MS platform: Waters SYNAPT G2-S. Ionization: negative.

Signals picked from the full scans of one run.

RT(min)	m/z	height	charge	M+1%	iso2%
12.78	758.732	1.5e2	-	-	-
12.78	137.023	1.4e2	-	-	-
12.84	121.030	4.1e2	-	-	-
12.84	612.813	4.0e2	-	-	-
12.84	490.813	3.7e2	-	-	-
12.84	586.802	3.0e2	-	-	-
12.84	333.933	1.7e2	-	-	-
12.92	196.024	4.8e2	-	-	-
12.92	746.792	3.8e2	-	-	-
12.92	838.692	2.2e2	-	-	-
12.92	728.715	2.0e2	-	-	-
12.92	574.775	1.9e2	-	-	-
12.98	393.231	5.4e2	-	-	-
12.98	406.848	4.5e2	-	-	-
12.98	213.038	3.1e2	-	-	-
12.98	185.006	2.6e2	-	-	-
12.98	172.992	2.5e2	-	-	-
12.98	341.001	2.2e2	-	-	-
12.98	780.740	2.2e2	-	-	-
12.98	151.011	2.1e2	-	-	-
12.98	158.082	1.5e2	-	-	-
13.06	560.794	2.2e2	-	-	-
13.11	584.798	8.1e2	-	-	-
13.11	418.878	3.9e2	-	-	-
13.19	136.892	1.2e3	-	-	-
13.19	279.163	1.1e3	-	-	-
13.19	183.012	5.8e2	-	-	-
13.19	846.711	5.1e2	-	-	-
13.19	266.932	3.9e2	-	-	-
13.19	237.945	3.7e2	-	-	-
13.19	292.986	3.4e2	-	-	-
13.19	250.144	3.4e2	-	-	-
13.19	350.893	3.0e2	-	-	-
13.19	823.758	2.1e2	-	-	-
13.25	293.178	1.4e3	-	-	-
13.25	129.976	1.3e3	-	-	-
13.25	432.855	1.2e3	-	-	-
13.25	736.749	9.5e2	-	-	-
13.25	196.947	8.8e2	-	-	-
13.25	622.848	8.3e2	-	-	-
13.25	322.892	8.0e2	-	-	-
13.25	848.721	6.6e2	-	-	-
13.25	502.842	6.2e2	-	-	-
13.25	668.767	5.9e2	-	-	-
13.25	425.257	5.4e2	-	-	-
13.25	752.725	5.1e2	-	-	-
13.25	822.710	4.6e2	-	-	-
13.25	265.950	4.5e2	-	-	-
13.25	417.896	3.7e2	-	-	-
13.25	642.763	3.3e2	-	-	-
13.25	353.199	2.8e2	-	-	-
13.25	840.733	2.6e2	-	-	-
13.31	321.210	1.2e3	-	-	-
13.31	554.855	1.0e3	-	-	-
13.31	584.804	1.0e3	-	-	-
13.31	848.765	9.2e2	-	-	-
13.31	694.775	9.2e2	-	-	-
13.31	486.867	9.0e2	-	-	-
13.31	626.788	7.6e2	-	-	-
13.31	806.740	7.5e2	-	-	-
13.31	334.919	7.4e2	-	-	-
13.31	778.736	6.7e2	-	-	-
13.31	764.762	6.7e2	-	-	-
13.31	570.830	6.7e2	-	-	-
13.31	128.960	6.7e2	-	-	-
13.31	621.845	6.4e2	-	-	-
13.31	280.908	6.3e2	-	-	-
13.31	318.952	5.9e2	-	-	-
13.31	240.929	5.8e2	-	-	-
13.31	250.965	5.6e2	-	-	-
13.31	544.825	5.0e2	-	-	-
13.31	670.765	5.0e2	-	-	-
13.31	516.817	4.8e2	-	-	-
13.31	628.786	4.6e2	-	-	-
13.31	780.776	4.5e2	-	-	-
13.31	401.911	4.4e2	-	-	-
13.31	738.752	3.9e2	-	-	-
13.31	654.783	3.4e2	-	-	-
13.31	307.193	3.3e2	-	-	-
13.39	274.885	4.9e2	-	-	-
13.39	135.895	3.8e2	-	-	-
13.45	231.931	1.4e3	-	-	-
13.45	325.183	9.3e2	-	-	-
13.45	114.989	6.4e2	-	-	-
13.53	268.868	9.6e2	-	-	-
13.53	149.995	8.0e2	-	-	-
13.53	246.886	6.8e2	-	-	-
13.53	135.971	6.6e2	-	-	-
13.53	203.936	3.0e2	-	-	-
13.58	168.989	1.2e3	-	-	-
13.58	184.876	1.0e3	-	-	-
13.58	224.061	9.7e2	-	-	-
13.58	173.872	9.0e2	-	-	-
13.58	166.924	6.2e2	-	-	-
13.58	265.828	5.1e2	-	-	-
13.66	134.865	8.0e2	-	-	-
13.66	132.868	7.6e2	-	-	-
13.66	246.075	7.0e2	-	-	-
13.66	261.850	5.7e2	-	-	-
13.66	229.874	3.7e2	-	-	-
